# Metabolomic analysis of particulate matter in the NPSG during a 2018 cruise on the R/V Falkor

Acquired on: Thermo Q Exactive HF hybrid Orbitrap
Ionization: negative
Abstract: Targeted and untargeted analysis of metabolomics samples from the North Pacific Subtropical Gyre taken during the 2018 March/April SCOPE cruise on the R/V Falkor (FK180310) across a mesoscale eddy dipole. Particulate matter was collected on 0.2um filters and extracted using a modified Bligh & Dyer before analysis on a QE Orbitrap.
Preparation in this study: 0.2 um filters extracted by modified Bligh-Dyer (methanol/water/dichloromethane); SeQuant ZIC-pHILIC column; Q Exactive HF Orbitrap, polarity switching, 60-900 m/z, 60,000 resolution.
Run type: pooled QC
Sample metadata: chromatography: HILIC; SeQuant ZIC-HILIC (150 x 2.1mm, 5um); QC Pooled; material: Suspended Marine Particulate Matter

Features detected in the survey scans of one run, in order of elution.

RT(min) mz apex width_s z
5.74 111.019 1.8e5 57 -
5.74 146.071 1.8e5 11 -
5.74 144.056 1.8e5 8 -
5.74 198.078 1.8e5 7 -
5.74 108.056 1.7e5 11 -
5.74 97.040 1.5e5 36 -
5.74 134.071 1.4e5 5 -
5.74 127.075 1.4e5 36 -
5.74 119.024 1.1e5 10 -
5.74 185.045 1.0e5 13 -
5.75 391.198 2.5e5 54 -
5.75 60.957 1.8e5 6 -
5.75 249.098 1.1e5 7 -
5.75 417.214 1.0e5 8 -
5.75 183.102 9.3e4 7 -
5.75 318.164 8.9e4 14 -
5.77 257.103 2.4e5 87 -
5.77 331.177 2.1e5 36 -
5.77 389.219 1.1e5 15 -
5.77 153.091 9.4e4 7 -
5.79 375.203 2.7e5 80 -
5.79 78.918 1.3e5 7 -
5.79 205.108 1.2e5 34 -
5.80 273.099 2.9e5 146 -
5.80 278.133 1.9e5 59 -
5.80 257.140 1.7e5 141 -
5.82 287.114 1.7e5 58 -
5.82 277.166 1.7e5 63 -
5.82 389.183 1.5e5 36 -
5.82 403.198 1.1e5 30 -
5.83 60.967 6.0e5 5 -
5.83 275.114 3.0e5 96 -
5.83 169.086 1.4e5 66 -
5.83 357.192 1.2e5 29 -
5.85 61.002 5.0e5 8 -
5.85 247.119 1.8e5 45 -
5.85 331.140 1.6e5 54 -
5.85 125.060 1.3e5 18 -
5.85 433.245 9.4e4 16 -
5.86 273.135 4.9e5 131 -
5.86 275.151 2.2e5 66 -
5.88 267.074 2.2e5 26 -
5.88 299.114 1.5e5 46 -
5.88 359.172 1.4e5 24 -
5.88 61.010 1.1e5 11 -
5.88 407.193 9.5e4 8 -
5.89 255.124 1.2e5 17 -
5.91 225.113 1.2e5 38 -
5.94 294.904 5.5e5 4 -
5.94 184.968 3.1e5 4 -
5.94 145.983 2.8e5 6 -
5.94 312.902 2.1e5 6 -
5.94 61.998 1.3e5 8 -
5.94 124.998 1.3e5 77 -
5.94 213.113 1.2e5 15 -
5.94 151.039 1.2e5 48 -
5.95 60.870 4.1e5 10 -
5.95 227.455 1.7e5 15 -
5.97 151.062 2.5e5 18 -
5.97 387.203 8.9e4 6 -
5.98 141.965 1.1e5 17 -
5.98 215.056 9.2e4 7 -
6.00 61.114 6.0e5 13 -
6.00 60.870 5.4e5 4 -
6.00 138.066 1.4e5 31 -
6.00 321.156 1.2e5 21 -
6.01 215.129 1.0e5 5 -
6.03 61.009 1.6e5 16 -
6.03 162.041 1.5e5 26 -
6.03 199.134 1.2e5 16 -
6.04 126.997 5.5e5 8 -
6.04 139.076 1.1e5 20 -
6.06 78.966 1.0e5 9 -
6.06 255.088 9.9e4 15 -
6.06 137.035 9.6e4 14 -
6.07 139.016 2.3e5 12 -
6.07 61.010 1.4e5 16 -
6.07 227.202 1.4e5 16 -
6.07 142.962 1.2e5 16 -
6.09 133.051 2.1e5 11 -
6.11 311.169 1.4e5 23 -
6.11 222.915 1.1e5 14 -
6.12 61.001 5.9e5 9 -
6.12 231.087 4.5e5 139 -
6.12 60.975 1.7e5 13 -
6.12 373.187 1.4e5 99 -
6.12 166.050 1.2e5 35 -
6.12 203.082 1.1e5 15 -
6.12 393.214 1.1e5 22 -
6.12 125.060 1.0e5 11 -
6.12 216.095 9.6e4 17 -
6.14 121.051 3.0e5 17 -
6.15 227.451 1.7e5 11 -
6.15 194.905 1.6e5 36 -
6.15 84.008 1.5e5 73 -
6.17 92.024 3.2e5 6 -
6.17 111.019 1.4e5 13 -
6.17 361.152 1.1e5 6 -
6.17 113.035 9.6e4 10 -
6.18 126.997 6.1e5 8 -
6.18 115.075 5.0e5 66 -
6.18 60.870 2.5e5 4 -
6.18 124.051 2.3e5 9 -
6.18 122.035 2.1e5 6 -
6.18 110.035 1.9e5 13 -
6.18 95.024 1.7e5 17 -
6.18 162.067 1.7e5 10 -
6.18 61.010 1.6e5 6 -
6.18 231.124 1.4e5 39 -
6.20 61.004 1.9e5 16 -
6.20 78.918 1.5e5 34 -
6.21 60.974 1.5e5 43 -
6.23 200.173 1.1e5 17 -
6.24 359.172 1.0e5 15 -
6.26 87.008 5.8e5 37 -
6.26 60.979 2.1e5 21 -
6.26 142.962 1.1e5 14 -
6.29 99.044 4.1e5 454 -
6.29 189.113 1.2e5 45 -
6.30 126.997 6.0e5 15 -
6.30 60.870 5.8e5 5 -
6.30 125.035 1.4e5 5 -
6.32 122.060 1.2e5 30 -
6.32 141.966 1.1e5 5 -
6.32 134.981 1.0e5 4 -
6.33 136.040 2.1e5 13 -
6.35 150.055 1.2e5 29 -
6.35 293.125 1.0e5 6 -
6.35 96.984 9.3e4 6 -
6.37 61.017 6.6e5 9 -
6.37 449.240 1.1e5 8 -
6.37 205.108 1.1e5 31 -
6.38 60.016 1.3e5 58 -
6.38 349.188 1.2e5 10 -
6.38 247.082 1.1e5 34 -
6.40 219.087 5.2e5 135 -
6.40 61.027 2.9e5 20 -
6.40 60.979 1.9e5 16 -
6.40 389.183 1.2e5 6 -
6.41 129.055 5.6e5 129 -
6.41 325.185 1.1e5 8 -
6.41 119.034 1.1e5 14 -
6.43 61.003 1.9e5 7 -
6.43 125.060 1.1e5 9 -
6.43 138.019 9.8e4 5 -
6.44 87.044 5.6e5 141 -
6.44 189.077 2.5e5 68 -
6.44 227.202 1.4e5 42 -
6.44 238.949 1.3e5 13 -
6.44 166.050 1.3e5 31 -
6.44 199.061 1.2e5 10 -
6.47 100.039 1.2e5 12 -
6.49 60.870 7.1e5 14 -
6.49 198.078 1.1e5 13 -
6.49 151.039 9.8e4 7 -
6.50 65.013 5.9e5 5 -
6.50 132.983 2.9e5 28 -
6.50 131.035 2.4e5 9 -
6.50 99.019 2.0e5 13 -
6.50 111.019 1.8e5 14 -
6.50 162.067 1.3e5 13 -
6.50 261.135 1.1e5 8 -
6.50 90.009 1.0e5 8 -
6.52 311.169 1.0e5 20 -
6.53 96.008 1.4e5 29 -
6.53 199.134 1.3e5 23 -
6.53 329.161 1.3e5 28 -
6.55 61.017 6.1e5 7 -
6.55 60.967 5.8e5 7 -
6.55 290.133 1.3e5 20 -
6.55 331.141 1.1e5 5 -
6.56 227.454 2.1e5 26 -
6.56 158.008 1.4e5 13 -
6.56 222.915 1.3e5 16 -
6.56 200.174 1.3e5 24 -
6.58 129.018 3.6e5 51 -
6.58 92.024 3.6e5 10 -
6.58 95.024 1.7e5 27 -
6.58 60.974 1.4e5 8 -
6.59 191.092 1.8e5 7 -
6.61 168.004 1.9e5 40 -
6.61 103.039 1.5e5 127 -
6.62 119.034 1.3e5 12 -
6.62 138.019 1.2e5 11 -
6.62 299.114 9.6e4 8 -
6.64 217.072 2.0e5 39 -
6.64 61.009 1.9e5 21 -
6.64 125.899 1.1e5 55 -
6.66 299.150 1.2e5 6 -
6.67 61.027 3.0e5 23 -
6.67 151.039 1.3e5 19 -
6.67 225.113 9.9e4 5 -
6.67 160.097 9.2e4 6 -
6.69 233.103 3.4e5 143 -
6.69 229.145 2.2e5 12 -
6.69 190.022 1.8e5 12 -
6.69 71.013 1.2e5 7 -
6.70 87.008 4.9e5 79 -
6.70 172.024 3.4e5 16 -
6.70 61.036 2.4e5 70 -
